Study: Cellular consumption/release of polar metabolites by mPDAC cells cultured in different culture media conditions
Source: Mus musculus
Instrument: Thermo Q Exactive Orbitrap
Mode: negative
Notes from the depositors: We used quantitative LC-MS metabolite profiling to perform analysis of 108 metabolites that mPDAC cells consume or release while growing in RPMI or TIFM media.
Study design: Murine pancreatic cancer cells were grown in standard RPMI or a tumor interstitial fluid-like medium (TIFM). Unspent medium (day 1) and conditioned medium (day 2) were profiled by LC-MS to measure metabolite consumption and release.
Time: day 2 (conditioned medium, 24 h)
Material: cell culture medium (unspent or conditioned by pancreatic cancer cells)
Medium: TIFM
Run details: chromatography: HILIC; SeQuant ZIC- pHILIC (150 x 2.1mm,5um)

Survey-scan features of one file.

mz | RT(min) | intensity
586.765 | 8.19 | 6.7e4
112.053 | 8.19 | 6.6e4
241.096 | 8.19 | 6.5e4
523.370 | 8.19 | 6.2e4
108.137 | 8.19 | 6.1e4
325.187 | 8.19 | 5.8e4
159.426 | 8.19 | 5.7e4
115.978 | 8.19 | 5.7e4
136.086 | 8.19 | 5.2e4
221.008 | 8.19 | 5.1e4
197.527 | 8.19 | 5.0e4
215.094 | 8.19 | 5.0e4
638.236 | 8.19 | 4.8e4
74.217 | 8.19 | 4.7e4
287.175 | 8.19 | 4.7e4
74.235 | 8.19 | 4.5e4
144.137 | 8.19 | 4.3e4
115.003 | 8.19 | 4.2e4
87.592 | 8.19 | 4.1e4
85.227 | 8.19 | 4.0e4
74.219 | 8.19 | 3.9e4
103.898 | 8.19 | 3.9e4
85.201 | 8.19 | 3.6e4
74.197 | 8.19 | 3.6e4
72.690 | 8.19 | 3.4e4
236.006 | 8.21 | 2.4e5
321.127 | 8.21 | 2.4e5
123.049 | 8.21 | 1.3e5
381.119 | 8.21 | 1.3e5
188.418 | 8.21 | 1.0e5
282.036 | 8.21 | 1.0e5
398.134 | 8.21 | 1.0e5
340.996 | 8.21 | 1.0e5
202.050 | 8.21 | 8.1e4
662.403 | 8.21 | 7.8e4
320.131 | 8.21 | 7.4e4
92.470 | 8.21 | 7.2e4
294.400 | 8.21 | 6.6e4
311.171 | 8.21 | 5.9e4
360.117 | 8.21 | 5.8e4
87.009 | 8.21 | 5.7e4
81.197 | 8.21 | 5.6e4
138.032 | 8.21 | 5.6e4
80.040 | 8.21 | 5.2e4
234.057 | 8.21 | 5.0e4
189.098 | 8.21 | 4.9e4
82.637 | 8.21 | 4.7e4
85.205 | 8.21 | 4.5e4
85.213 | 8.21 | 4.3e4
114.935 | 8.21 | 3.9e4
79.106 | 8.21 | 3.8e4
85.251 | 8.21 | 3.7e4
74.844 | 8.21 | 3.4e4
156.107 | 8.23 | 1.4e5
359.137 | 8.23 | 1.2e5
273.103 | 8.23 | 1.2e5
439.123 | 8.23 | 5.7e4
118.994 | 8.23 | 4.6e4
80.966 | 8.23 | 4.2e4
345.182 | 8.23 | 3.7e4
394.213 | 8.25 | 2.2e5
423.940 | 8.25 | 1.5e5
188.095 | 8.25 | 9.9e4
147.031 | 8.25 | 8.7e4
314.120 | 8.25 | 6.8e4
265.150 | 8.25 | 5.4e4
122.977 | 8.25 | 4.6e4
75.796 | 8.25 | 3.3e4
159.481 | 8.27 | 8.9e4
242.043 | 8.27 | 8.6e4
138.972 | 8.27 | 5.5e4
156.057 | 8.27 | 5.0e4
384.167 | 8.27 | 4.3e4
125.901 | 8.27 | 3.7e4
94.972 | 8.27 | 3.6e4
91.041 | 8.27 | 3.2e4
218.054 | 8.28 | 2.0e5
156.093 | 8.28 | 1.4e5
149.047 | 8.28 | 1.2e5
495.118 | 8.28 | 6.7e4
108.030 | 8.28 | 5.0e4
133.993 | 8.28 | 4.6e4
328.167 | 8.28 | 4.0e4
388.001 | 8.28 | 3.6e4
271.344 | 8.28 | 2.9e4
98.026 | 8.28 | 2.9e4
225.073 | 8.30 | 7.3e4
199.002 | 8.30 | 3.5e4
179.036 | 8.30 | 3.3e4
139.977 | 8.30 | 2.4e4
128.011 | 8.30 | 2.1e4
227.080 | 8.32 | 2.4e5
242.105 | 8.32 | 6.7e4
339.203 | 8.32 | 3.5e4
152.031 | 8.32 | 3.0e4
172.994 | 8.32 | 2.8e4
256.238 | 8.32 | 2.7e4
303.987 | 8.34 | 3.4e4
257.005 | 8.34 | 2.3e4
354.035 | 8.36 | 1.5e5
